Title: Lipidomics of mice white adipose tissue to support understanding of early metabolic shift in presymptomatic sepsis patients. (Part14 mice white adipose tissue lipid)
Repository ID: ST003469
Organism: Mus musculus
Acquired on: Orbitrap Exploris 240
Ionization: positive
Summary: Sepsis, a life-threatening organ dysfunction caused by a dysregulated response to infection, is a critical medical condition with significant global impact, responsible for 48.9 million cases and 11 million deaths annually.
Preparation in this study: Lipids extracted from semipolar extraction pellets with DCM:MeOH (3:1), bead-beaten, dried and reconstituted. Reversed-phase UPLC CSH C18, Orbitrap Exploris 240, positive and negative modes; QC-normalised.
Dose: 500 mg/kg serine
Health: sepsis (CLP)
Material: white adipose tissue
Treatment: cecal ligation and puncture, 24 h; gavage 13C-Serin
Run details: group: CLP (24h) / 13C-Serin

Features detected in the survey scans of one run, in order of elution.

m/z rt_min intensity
1073.235 9.96 7.1e5
853.251 9.98 3.2e5
1048.201 9.99 7.4e5
1072.233 9.99 5.7e5
1086.246 9.99 3.4e5
1100.266 10.00 8.8e5
815.214 10.01 8.6e5
649.436 10.01 4.0e5
610.541 10.02 2.6e6
1151.940 10.02 1.2e6
337.274 10.02 5.9e5
1049.205 10.02 3.4e5
624.557 10.03 1.8e6
547.472 10.03 1.3e6
285.242 10.03 7.3e5
565.483 10.03 4.8e5
638.572 10.03 4.3e5
568.566 10.07 2.9e5
1030.278 10.11 9.5e5
1058.311 10.12 1.0e6
1002.247 10.13 1.4e6
760.237 10.13 1.2e6
1044.293 10.13 4.2e5
685.435 10.14 3.2e5
1013.266 10.15 1.6e6
1026.281 10.15 7.7e5
750.542 10.15 6.8e5
1006.243 10.16 4.9e5
733.621 10.17 7.7e5
1006.168 10.17 7.2e5
1005.170 10.17 6.8e5
928.255 10.17 4.0e5
512.416 10.17 2.8e5
1014.265 10.19 1.4e6
1016.267 10.19 6.7e5
1012.267 10.20 1.8e6
942.560 10.20 7.7e5
1013.563 10.20 7.6e5
1003.531 10.20 4.7e5
968.214 10.20 4.6e5
727.547 10.20 4.4e5
796.621 10.20 2.9e5
239.149 10.20 2.9e5
809.084 10.21 1.7e6
1225.379 10.21 1.6e6
989.240 10.21 1.4e6
768.555 10.21 1.3e6
1224.377 10.21 1.2e6
794.606 10.21 1.1e6
938.539 10.21 1.0e6
845.652 10.21 9.1e5
1007.164 10.21 7.4e5
1027.284 10.21 7.4e5
1199.875 10.21 6.5e5
927.251 10.21 5.4e5
944.566 10.21 4.5e5
784.585 10.21 2.9e5
468.389 10.21 2.9e5
805.576 10.22 2.4e6
1015.268 10.22 8.5e5
203.081 10.22 7.9e5
1240.854 10.22 7.5e5
586.523 10.22 5.6e5
866.544 10.22 4.3e5
1235.843 10.22 3.7e5
1248.365 10.22 3.2e5
871.050 10.22 3.1e5
870.552 10.23 2.4e6
1199.376 10.23 1.6e6
726.541 10.23 1.2e6
859.692 10.23 9.6e5
1264.353 10.23 7.7e5
787.754 10.23 7.1e5
1232.364 10.23 6.4e5
967.210 10.23 5.8e5
893.560 10.23 5.0e5
789.658 10.23 4.5e5
836.054 10.23 4.1e5
787.508 10.24 3.4e6
1224.875 10.24 1.8e6
1190.389 10.24 1.4e6
412.778 10.24 1.4e6
1198.373 10.24 1.2e6
970.557 10.24 7.1e5
843.085 10.24 6.8e5
748.587 10.24 6.7e5
1226.378 10.24 6.0e5
477.756 10.24 4.5e5
795.607 10.24 3.7e5
227.448 10.24 3.1e5
797.592 10.25 2.4e6
1191.388 10.25 1.5e6
844.653 10.25 8.4e5
839.569 10.25 7.5e5
904.546 10.25 4.9e5
988.236 10.26 3.1e6
203.086 10.26 1.5e6
1191.888 10.26 1.0e6
1232.868 10.26 7.5e5
1263.350 10.26 5.6e5
